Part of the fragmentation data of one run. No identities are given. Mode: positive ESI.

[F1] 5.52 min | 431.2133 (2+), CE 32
110.071 / 100 | 138.066 / 7 | 178.134 / 11 | 223.156 / 28 | 251.150 / 19 | 374.671 / 10 | 431.213 / 96 | 498.191 / 12 | 611.276 / 33 | 724.359 / 13

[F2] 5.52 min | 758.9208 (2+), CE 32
105.066 / 8 | 129.102 / 20 | 130.050 / 4 | 147.076 / 8 | 186.124 / 4 | 216.098 / 16 | 260.161 / 4 | 685.886 / 5 | 687.369 / 4 | 758.924 / 100

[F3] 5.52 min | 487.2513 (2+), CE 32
72.081 / 44 | 88.039 / 12 | 127.087 / 14 | 141.102 / 18 | 169.097 / 18 | 186.124 / 100 | 214.118 / 33 | 532.273 / 13 | 661.316 / 14 | 760.384 / 32

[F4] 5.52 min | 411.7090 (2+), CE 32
84.044 / 95 | 86.096 / 76 | 110.071 / 100 | 132.102 / 33 | 197.129 / 44 | 223.155 / 48 | 243.134 / 45 | 251.150 / 60 | 434.215 / 23 | 452.226 / 30

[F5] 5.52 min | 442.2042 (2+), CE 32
72.081 / 16 | 86.096 / 15 | 110.071 / 32 | 186.124 / 27 | 201.123 / 22 | 214.118 / 19 | 313.188 / 8 | 385.663 / 25 | 442.204 / 100 | 861.419 / 8

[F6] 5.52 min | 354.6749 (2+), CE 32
84.044 / 100 | 86.096 / 13 | 101.071 / 36 | 110.071 / 52 | 129.066 / 31 | 197.129 / 13 | 223.156 / 26 | 240.098 / 13 | 243.134 / 20 | 251.150 / 27

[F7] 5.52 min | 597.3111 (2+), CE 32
84.044 / 4 | 84.081 / 8 | 129.102 / 21 | 130.050 / 4 | 147.077 / 4 | 240.134 / 4 | 512.245 / 5 | 597.312 / 100 | 611.313 / 6 | 724.398 / 7

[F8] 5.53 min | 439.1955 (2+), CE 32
72.081 / 13 | 84.045 / 17 | 86.097 / 20 | 110.071 / 100 | 164.119 / 8 | 209.139 / 22 | 237.135 / 11 | 352.164 / 10 | 434.214 / 8 | 439.198 / 14

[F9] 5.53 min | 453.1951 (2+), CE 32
86.096 / 18 | 110.071 / 100 | 111.075 / 22 | 129.103 / 15 | 201.125 / 20 | 223.154 / 20 | 224.159 / 31 | 251.149 / 22 | 252.153 / 36 | 435.219 / 32

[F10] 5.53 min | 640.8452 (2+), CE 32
110.071 / 9 | 129.102 / 18 | 196.145 / 13 | 197.128 / 9 | 214.156 / 10 | 631.841 / 31 | 632.334 / 46 | 632.831 / 14 | 640.845 / 100 | 1039.537 / 9

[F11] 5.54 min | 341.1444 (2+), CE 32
70.065 / 17 | 72.081 / 29 | 84.044 / 70 | 86.096 / 25 | 101.071 / 28 | 110.072 / 30 | 239.150 / 100 | 251.149 / 16 | 256.178 / 53 | 281.640 / 12

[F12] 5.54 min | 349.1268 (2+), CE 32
72.081 / 19 | 86.097 / 66 | 168.552 / 20 | 186.124 / 29 | 247.586 / 27 | 248.079 / 35 | 261.062 / 71 | 270.590 / 84 | 327.133 / 100 | 327.634 / 22

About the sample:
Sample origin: Homo sapiens
Acquired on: Thermo Q Exactive HF-X Orbitrap
Study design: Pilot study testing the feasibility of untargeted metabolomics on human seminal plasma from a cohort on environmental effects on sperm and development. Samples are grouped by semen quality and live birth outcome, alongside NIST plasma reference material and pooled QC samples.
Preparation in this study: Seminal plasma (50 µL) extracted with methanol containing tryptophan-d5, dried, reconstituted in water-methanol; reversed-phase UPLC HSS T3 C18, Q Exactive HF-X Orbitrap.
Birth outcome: Not-live birth
Clinical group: low semen quality
Material: seminal plasma
Sample: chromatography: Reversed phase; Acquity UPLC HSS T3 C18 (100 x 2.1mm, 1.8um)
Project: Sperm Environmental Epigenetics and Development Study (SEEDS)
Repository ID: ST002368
